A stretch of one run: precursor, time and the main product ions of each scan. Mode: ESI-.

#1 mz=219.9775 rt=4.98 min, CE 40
203.087 100
202.079 90
201.071 50
61.988 38

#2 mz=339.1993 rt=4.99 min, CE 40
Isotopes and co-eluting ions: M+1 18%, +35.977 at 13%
203.087 100
202.079 95
201.071 54
339.200 10
183.012 5
255.800 3

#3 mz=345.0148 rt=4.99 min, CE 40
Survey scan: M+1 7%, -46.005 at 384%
203.087 100
202.079 95
201.071 55
59.014 24
141.017 20
202.978 4
222.787 3
96.964 3

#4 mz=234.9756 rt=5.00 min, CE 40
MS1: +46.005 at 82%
203.087 100
202.079 93
201.072 48
116.929 28
59.014 16
219.082 4
58.088 3
152.060 3
128.172 3
102.078 3

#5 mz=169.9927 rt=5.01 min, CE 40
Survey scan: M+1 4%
66.617 100
56.947 94
145.255 88
140.537 86

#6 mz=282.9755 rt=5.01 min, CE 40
202.079 100
203.087 98
201.072 53
59.014 5
118.970 4
174.858 3
134.922 3
184.779 3
135.124 3

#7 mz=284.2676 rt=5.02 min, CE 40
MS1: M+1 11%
203.087 100
202.079 97
201.071 52
284.268 13
61.989 4
219.082 4
221.185 3

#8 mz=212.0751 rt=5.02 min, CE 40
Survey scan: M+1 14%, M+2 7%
203.087 100
202.079 95
78.959 64
201.072 51
140.012 34
152.997 9
57.916 3
158.825 3

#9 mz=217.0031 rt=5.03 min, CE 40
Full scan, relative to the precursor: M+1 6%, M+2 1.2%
203.087 100
202.079 92
201.072 59
59.014 16
175.996 5
60.017 3
174.994 3
201.096 3
202.980 3
133.048 3

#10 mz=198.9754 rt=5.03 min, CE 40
116.972 100
53.493 79
85.306 77
114.095 77
150.436 74
81.157 70
51.843 70
86.429 68

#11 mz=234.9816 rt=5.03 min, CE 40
203.087 100
202.079 99
201.072 52
59.014 39
168.989 4
234.979 3
218.988 3
179.156 3

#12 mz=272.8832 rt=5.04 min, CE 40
203.087 100
202.079 86
201.071 43
116.928 20
272.884 4
61.009 2

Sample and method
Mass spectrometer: Thermo Orbitrap Exploris 120
Study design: Intestinal epithelial cell-specific TIGAR knockout mice were compared with floxed control mice to test whether accumulation of 6-phosphogluconate and lactate seen in TIGAR-knockout cells is conserved in vivo. Colon tissue from three mice per genotype was analysed by untargeted metabolomics.
Run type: pooled QC
Method: QC scan range m/z 150-400
This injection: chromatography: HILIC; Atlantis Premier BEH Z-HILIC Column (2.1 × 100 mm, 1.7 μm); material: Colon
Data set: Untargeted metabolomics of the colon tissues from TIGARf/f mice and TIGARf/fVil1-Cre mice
